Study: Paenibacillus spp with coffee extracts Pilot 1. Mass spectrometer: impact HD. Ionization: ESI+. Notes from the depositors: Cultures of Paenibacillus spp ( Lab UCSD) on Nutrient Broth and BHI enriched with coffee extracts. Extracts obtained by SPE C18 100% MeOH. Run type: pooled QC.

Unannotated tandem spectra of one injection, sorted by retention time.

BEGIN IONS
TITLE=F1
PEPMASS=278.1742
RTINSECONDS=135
91.0171 103
98.9387 999
105.0344 63
116.9527 483
117.0361 110
120.0481 63
129.0377 41
134.9657 295
141.0398 31
152.9787 145
155.0564 82
158.9711 43
175.0758 40
179.0598 76
182.0346 61
191.0609 220
194.0949 33
194.9927 36
195.0712 38
196.9870 38
202.0620 50
203.0655 49
204.0705 64
205.0779 90
218.0863 132
219.0361 53
220.0750 40
230.0967 50
233.1128 101
234.1204 47
238.0664 92
248.1075 130
276.1430 181
278.1735 31
END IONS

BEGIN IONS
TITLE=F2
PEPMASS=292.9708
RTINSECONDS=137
98.9382 614
110.0371 80
116.9534 120
148.9892 77
150.9419 210
168.0552 190
173.9361 69
188.0469 72
200.0426 82
203.0972 69
208.0160 81
209.0635 141
236.0513 999
237.0574 134
240.0454 168
254.0632 121
268.0441 635
268.0812 148
269.0468 100
END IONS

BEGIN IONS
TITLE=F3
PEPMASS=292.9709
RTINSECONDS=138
98.9380 851
110.0359 177
116.9506 329
125.0379 83
134.9657 193
150.9401 189
168.0552 218
180.0518 193
191.9463 116
200.0484 118
208.0160 115
211.1230 102
226.0258 95
236.0516 999
237.0568 134
237.0861 86
253.0618 81
268.0439 719
269.0471 80
END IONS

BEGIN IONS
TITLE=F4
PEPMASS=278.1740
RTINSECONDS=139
71.9091 35
91.0159 87
98.9383 999
99.9412 55
105.0339 89
110.0382 50
115.0197 39
116.9522 398
117.0362 97
117.9592 31
129.0355 57
133.9299 34
134.9652 156
136.0474 41
152.9795 62
155.0573 104
158.9689 38
173.9603 36
176.9844 50
178.0558 49
178.9707 33
179.0620 42
182.0315 47
191.0600 176
192.0691 53
193.0792 49
194.9923 67
203.1055 63
205.0762 121
210.0335 49
218.0892 116
233.1124 128
238.0637 69
248.1106 85
276.1396 72
278.1753 34
END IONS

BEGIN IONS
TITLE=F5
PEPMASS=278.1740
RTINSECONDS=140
84.0415 38
91.0175 57
98.9388 999
105.0343 94
115.0225 37
116.9523 428
117.0364 88
118.0353 38
120.0473 54
129.0373 54
134.9653 262
142.9254 52
152.9781 88
155.0563 100
158.9761 77
168.9515 48
176.9615 52
178.0525 60
179.0592 76
186.1071 94
191.0613 180
192.0656 59
194.9940 52
203.1046 43
204.0694 70
205.0800 108
210.0309 35
210.0653 42
218.0878 85
219.0924 43
233.1138 151
238.0652 108
248.1092 162
276.1435 181
278.1772 60
END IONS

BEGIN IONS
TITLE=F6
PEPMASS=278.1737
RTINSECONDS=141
84.0398 34
91.0153 79
98.9381 999
99.9409 51
105.0352 85
110.0365 47
115.0187 42
116.9518 487
117.0354 48
117.9573 40
129.0416 33
130.9674 67
134.9638 155
152.9808 132
155.0577 87
158.9668 56
160.0063 33
176.0815 43
176.9813 56
179.0599 86
186.1055 80
191.0613 165
193.0802 44
203.0640 98
204.0714 39
205.0764 122
206.0788 35
207.0955 42
217.0801 32
218.0855 152
233.1116 90
238.0701 38
248.1112 127
276.1435 100
278.1753 60
END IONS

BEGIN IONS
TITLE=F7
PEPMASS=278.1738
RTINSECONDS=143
84.0404 69
86.0574 42
91.0162 106
95.0220 50
98.9384 999
105.0339 118
110.0361 40
115.0209 64
116.9518 502
117.0358 100
120.0461 43
132.9264 78
134.9657 162
150.9386 38
152.9780 71
155.0571 103
158.9699 60
176.9797 57
178.0524 87
179.0583 50
182.0373 37
186.1064 39
191.0605 158
192.0698 66
195.0663 58
203.0662 45
204.0704 48
205.0753 76
210.0333 46
217.0798 55
218.0888 144
230.0972 85
233.1140 84
238.0680 80
248.1096 126
276.1444 125
END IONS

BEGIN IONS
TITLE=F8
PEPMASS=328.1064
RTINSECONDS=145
70.0221 52
84.0398 60
98.9394 186
110.0366 92
112.0496 61
116.9540 99
134.9634 46
182.0363 131
190.0360 43
194.0478 38
195.0616 96
210.0348 289
210.0716 215
211.0350 71
211.0697 42
213.0939 76
238.0669 999
239.0710 130
249.0811 43
282.0606 426
283.0599 102
284.1113 58
310.0941 252
END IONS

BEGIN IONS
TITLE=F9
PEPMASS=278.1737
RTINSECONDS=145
84.0407 31
91.0153 94
98.9382 999
105.0334 127
110.0380 67
116.9513 264
117.0357 63
123.0454 39
132.9271 80
134.9653 201
148.9827 34
152.9805 86
153.0384 40
155.0566 54
158.9691 61
162.0721 33
176.9818 39
178.0520 34
179.0604 81
182.0416 28
186.1024 48
191.0601 100
192.0665 35
193.0757 51
194.9874 39
202.0219 29
203.0616 45
204.0707 61
205.0772 80
217.0817 80
218.0891 113
233.1129 125
238.0655 70
248.1094 69
276.1453 95
278.1762 30
END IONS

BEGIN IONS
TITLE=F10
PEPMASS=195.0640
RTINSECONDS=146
70.0225 29
72.8950 22
83.0200 70
98.0234 32
109.0049 44
110.0361 285
123.0094 163
132.9259 54
138.0354 999
139.0381 50
150.9393 54
154.0451 55
195.0638 227
END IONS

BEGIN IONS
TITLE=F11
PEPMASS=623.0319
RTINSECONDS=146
125.9597 38
269.9206 46
287.9325 46
289.9276 62
290.9135 44
291.9238 47
311.9338 36
329.9458 42
331.9414 121
333.9361 40
351.9485 91
352.9331 41
353.9433 43
373.9548 46
393.9623 228
395.9573 44
413.9694 161
415.9646 145
455.9818 202
457.9784 67
475.9881 245
477.9844 387
478.9822 34
540.0031 999
541.0056 87
558.0138 333
623.0316 807
END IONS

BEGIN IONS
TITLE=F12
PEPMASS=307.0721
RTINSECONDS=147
64.9952 91
80.0090 20
92.0112 64
92.9957 182
95.0225 144
96.0305 138
98.9390 24
107.0252 22
108.0087 183
110.0362 31
120.0109 544
121.0139 39
122.0382 157
123.0461 656
124.0539 999
125.0372 56
125.0574 61
136.0077 265
137.0099 20
138.0246 37
148.0203 291
183.9814 398
184.9853 20
186.0083 336
187.0116 24
204.0208 585
205.0228 23
212.0837 53
213.0914 217
214.0919 35
241.0888 615
242.0923 95
243.1003 23
289.0639 23
307.0721 479
END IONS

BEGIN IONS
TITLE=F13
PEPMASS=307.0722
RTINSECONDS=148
64.9950 65
81.0041 21
92.0111 71
92.9957 156
95.0225 91
96.0047 22
96.0304 134
97.0350 23
108.0090 217
110.0369 22
116.9521 30
120.0108 483
121.0142 36
122.0379 152
123.0460 701
124.0540 999
125.0407 48
125.0557 65
136.0086 310
137.0136 22
138.0235 32
148.0209 266
183.9813 439
184.9879 25
185.9776 34
186.0079 296
196.0632 39
204.0206 550
205.0212 44
212.0834 31
213.0916 210
214.0744 36
214.0926 30
241.0893 597
242.0928 71
307.0717 523
END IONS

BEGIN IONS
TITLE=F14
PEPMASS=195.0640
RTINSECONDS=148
83.0201 91
98.0216 23
109.0049 57
110.0363 289
111.0204 24
123.0096 167
124.0809 26
132.9260 47
138.0355 999
139.0377 41
150.9397 54
154.0449 56
195.0637 252
END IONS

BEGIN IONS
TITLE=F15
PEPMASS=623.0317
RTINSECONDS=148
125.9594 37
269.9209 40
287.9328 45
289.9295 65
290.9131 43
291.9232 40
311.9342 39
329.9459 40
331.9413 115
333.9364 39
351.9485 88
353.9437 47
373.9546 44
391.9656 34
393.9611 237
395.9570 50
413.9691 143
415.9639 132
455.9813 195
457.9766 69
475.9889 250
477.9850 391
540.0029 999
541.0050 90
558.0142 331
623.0315 744
END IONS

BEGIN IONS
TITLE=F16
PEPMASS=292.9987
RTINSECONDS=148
98.9385 850
108.0112 123
110.0370 270
129.0692 178
138.0350 415
150.9391 165
153.9449 255
155.9845 399
168.0534 171
171.9603 158
176.9651 154
189.9742 154
195.0621 654
210.0728 127
213.9613 182
236.0513 999
237.0555 215
240.0441 140
249.9874 151
253.9731 165
268.0437 790
268.0799 252
269.0473 151
271.9820 211
289.9958 365
END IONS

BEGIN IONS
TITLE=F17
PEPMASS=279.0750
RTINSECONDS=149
64.9948 29
92.0114 251
93.0163 27
95.0230 56
107.0244 30
108.0091 642
109.0123 40
110.0250 42
122.0383 101
123.0461 33
124.0541 999
125.0391 36
125.0567 63
155.9830 416
156.9861 24
186.0081 269
187.0102 20
204.0209 506
205.0224 31
206.0169 23
213.0918 213
214.0942 25
279.0748 85
END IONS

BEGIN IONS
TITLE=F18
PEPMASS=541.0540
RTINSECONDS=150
92.0113 30
108.0091 118
115.9937 33
155.9831 999
156.9860 91
157.9799 45
271.0152 533
272.0174 86
273.0117 51
END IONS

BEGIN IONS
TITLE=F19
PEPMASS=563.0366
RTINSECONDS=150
108.0083 78
124.0550 59
155.9831 342
156.9834 28
186.0079 21
204.0200 124
271.0147 164
279.0747 244
280.0772 33
289.9969 33
292.9987 999
294.0009 162
294.9942 80
296.0778 34
308.9665 99
311.0093 65
326.9744 97
344.9885 284
345.9921 49
346.9855 32
362.9998 397
364.0034 52
364.9951 35
END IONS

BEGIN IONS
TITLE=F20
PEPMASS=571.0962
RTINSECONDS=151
124.0538 29
155.9828 50
186.0074 33
204.0207 98
226.0052 27
279.0739 214
280.0782 35
292.9978 147
294.0003 27
301.0583 999
302.0617 187
303.0561 64
308.9660 21
344.9888 75
362.9994 103
371.0582 48
END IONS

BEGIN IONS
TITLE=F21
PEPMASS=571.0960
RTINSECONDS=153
124.0542 37
146.0394 22
155.9827 50
186.0082 23
204.0206 82
226.0059 27
279.0752 180
280.0784 27
292.9982 157
293.9991 24
301.0585 999
302.0605 169
303.0563 55
308.9631 26
326.9754 24
344.9877 60
362.9990 84
371.0594 45
END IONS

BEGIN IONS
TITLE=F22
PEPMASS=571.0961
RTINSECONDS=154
124.0548 32
155.9827 44
186.0086 22
204.0211 56
226.0042 33
279.0748 169
280.0782 20
292.9986 146
293.9995 26
301.0585 999
302.0614 163
303.0563 46
308.9647 26
326.9763 25
344.9883 56
363.0008 76
371.0590 35
END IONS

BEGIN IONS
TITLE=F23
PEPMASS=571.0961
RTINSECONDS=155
124.0548 49
155.9822 62
186.0083 44
204.0211 102
226.0057 31
279.0740 319
280.0774 33
281.0720 22
292.9984 148
293.9999 23
296.0768 36
301.0584 999
302.0612 220
303.0546 59
308.9628 31
317.0250 25
326.9789 42
335.0340 24
344.9899 89
353.0477 39
362.9997 104
371.0599 132
END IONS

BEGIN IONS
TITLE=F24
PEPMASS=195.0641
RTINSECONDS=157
69.0019 25
70.0223 20
83.0207 72
109.0052 46
110.0362 264
123.0098 152
124.0790 25
132.9263 42
138.0354 999
139.0382 49
150.9401 40
154.0450 39
195.0634 272
END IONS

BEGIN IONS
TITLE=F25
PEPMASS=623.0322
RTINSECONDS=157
125.9588 37
269.9193 39
287.9316 43
289.9284 82
291.9234 38
311.9333 39
329.9451 49
331.9414 132
333.9385 39
349.9525 37
351.9482 98
352.9350 41
353.9443 50
391.9659 39
393.9616 257
395.9579 38
413.9693 154
415.9652 153
455.9817 217
457.9778 73
475.9881 257
477.9842 387
478.9821 50
540.0035 999
541.0065 95
558.0140 331
623.0312 852
END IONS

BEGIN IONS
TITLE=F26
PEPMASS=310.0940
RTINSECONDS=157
182.0354 133
210.0332 299
210.0689 204
211.0351 40
211.0727 37
236.0513 24
238.0667 999
239.0706 134
282.0599 458
283.0631 74
310.0929 364
END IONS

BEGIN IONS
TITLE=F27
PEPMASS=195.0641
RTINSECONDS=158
83.0202 71
98.0233 26
109.0048 36
110.0362 244
111.0201 24
123.0094 152
132.9267 41
138.0354 999
139.0375 40
150.9395 26
154.0449 41
195.0637 260
END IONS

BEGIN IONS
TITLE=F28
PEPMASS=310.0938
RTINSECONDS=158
182.0349 143
183.0390 20
210.0332 337
210.0690 243
211.0364 45
211.0726 43
238.0667 999
239.0700 149
282.0604 576
283.0635 77
310.0931 382
END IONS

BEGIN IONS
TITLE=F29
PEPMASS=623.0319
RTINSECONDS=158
125.9594 37
269.9201 44
287.9317 42
289.9284 71
290.9124 41
291.9240 46
329.9464 39
331.9412 129
333.9377 42
351.9492 82
352.9344 36
353.9456 44
373.9559 54
393.9621 220
395.9591 43
413.9696 150
415.9656 145
455.9816 216
457.9786 57
475.9894 215
477.9850 375
478.9826 36
540.0034 999
541.0065 90
558.0150 330
623.0316 811
END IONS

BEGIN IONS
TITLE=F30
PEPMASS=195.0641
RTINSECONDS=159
70.0219 23
83.0209 85
98.0231 31
109.0048 51
110.0363 279
123.0096 173
132.9267 30
138.0354 999
139.0381 42
150.9395 39
154.0455 43
195.0640 284
END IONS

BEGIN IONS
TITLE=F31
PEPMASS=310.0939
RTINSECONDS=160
182.0351 150
183.0385 24
210.0330 395
210.0692 271
211.0364 44
211.0728 30
236.0509 26
238.0667 999
239.0709 155
282.0603 638
283.0631 93
310.0931 367
END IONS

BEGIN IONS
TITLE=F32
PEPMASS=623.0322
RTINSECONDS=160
125.9591 40
269.9205 52
287.9327 39
289.9283 69
290.9113 54
291.9237 43
329.9451 47
331.9413 122
333.9381 37
351.9485 94
353.9450 47
373.9558 50
393.9624 255
395.9586 40
413.9691 158
415.9644 125
455.9823 208
457.9777 68
475.9893 240
477.9847 411
478.9810 43
540.0036 999
541.0077 94
558.0148 326
623.0321 842
END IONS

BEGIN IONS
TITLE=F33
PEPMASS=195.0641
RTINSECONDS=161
69.0006 20
83.0203 85
98.0222 24
109.0044 49
110.0360 256
123.0100 179
124.0800 28
132.9268 33
138.0354 999
139.0389 38
150.9404 27
154.0446 36
195.0638 234
END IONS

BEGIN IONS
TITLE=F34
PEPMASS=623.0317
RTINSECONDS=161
125.9588 49
269.9202 49
287.9319 48
289.9290 83
290.9140 49
291.9232 45
309.9381 36
311.9337 38
329.9459 36
331.9420 111
333.9381 37
351.9498 100
353.9443 54
373.9542 51
393.9620 243
413.9695 147
415.9659 129
455.9820 201
457.9774 81
475.9888 206
477.9843 386
478.9820 36
540.0035 999
541.0058 95
558.0150 330
623.0317 820
END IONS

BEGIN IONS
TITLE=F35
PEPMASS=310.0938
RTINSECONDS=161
98.9385 27
182.0350 164
183.0375 21
210.0329 350
210.0693 237
211.0364 46
211.0724 42
236.0508 24
238.0666 999
239.0698 140
282.0598 558
283.0638 74
310.0932 380
END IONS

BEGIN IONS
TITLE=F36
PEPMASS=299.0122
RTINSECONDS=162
64.9948 178
74.9593 42
80.0087 36
84.0423 58
92.0114 76
92.9957 355
98.9391 159
108.0093 331
110.0367 105
112.0513 34
115.9940 221
116.9516 58
120.0107 999
120.0493 58
121.0149 104
129.0714 47
136.0081 299
137.0099 35
138.0222 61
148.0225 360
182.0315 49
183.9808 557
210.0315 124
210.0693 169
231.1069 36
234.9402 36
236.0533 35
237.0538 40
238.0678 960
239.0680 76
269.0437 34
270.0960 214
292.9727 45
296.0757 47
297.0786 234
299.0098 45
END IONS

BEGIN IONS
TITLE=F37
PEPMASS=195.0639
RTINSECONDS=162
69.0015 23
70.0225 26
83.0204 65
109.0050 55
110.0361 222
123.0097 156
124.0788 22
132.9268 37
138.0353 999
139.0388 41
150.9398 28
154.0436 28
195.0638 232
END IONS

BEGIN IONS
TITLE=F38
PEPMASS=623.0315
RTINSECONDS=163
125.9586 42
269.9211 46
287.9325 42
289.9279 71
290.9120 41
291.9243 37
329.9463 40
331.9416 129
333.9379 48
351.9489 84
353.9459 50
373.9540 47
393.9620 247
395.9572 51
413.9695 141
415.9651 143
455.9817 209
457.9776 66
475.9890 238
477.9843 409
478.9803 42
540.0029 999
541.0052 87
558.0148 332
559.0170 37
623.0319 819
END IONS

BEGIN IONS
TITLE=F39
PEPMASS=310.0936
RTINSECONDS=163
98.9393 24
110.0358 25
182.0346 165
210.0328 302
210.0695 277
211.0367 59
211.0717 42
236.0495 24
238.0666 999
239.0704 132
282.0601 552
283.0630 83
310.0936 376
END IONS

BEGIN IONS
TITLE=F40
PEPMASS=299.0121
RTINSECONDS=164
64.9960 191
84.0401 295
92.9964 259
98.9381 320
108.0090 225
110.0350 245
115.9944 218
116.9538 94
120.0113 893
121.0149 143
134.9641 99
136.0073 320
148.0206 488
168.0528 123
181.0049 87
182.0370 110
183.9809 621
184.9866 86
195.0441 77
195.0630 139
196.9904 75
202.0838 81
210.0312 161
210.0702 343
215.0323 98
216.0334 79
236.0493 190
237.0524 104
238.0668 999
239.0694 176
261.0779 77
269.0432 98
270.0935 345
292.9646 79
296.0791 170
297.0815 450
END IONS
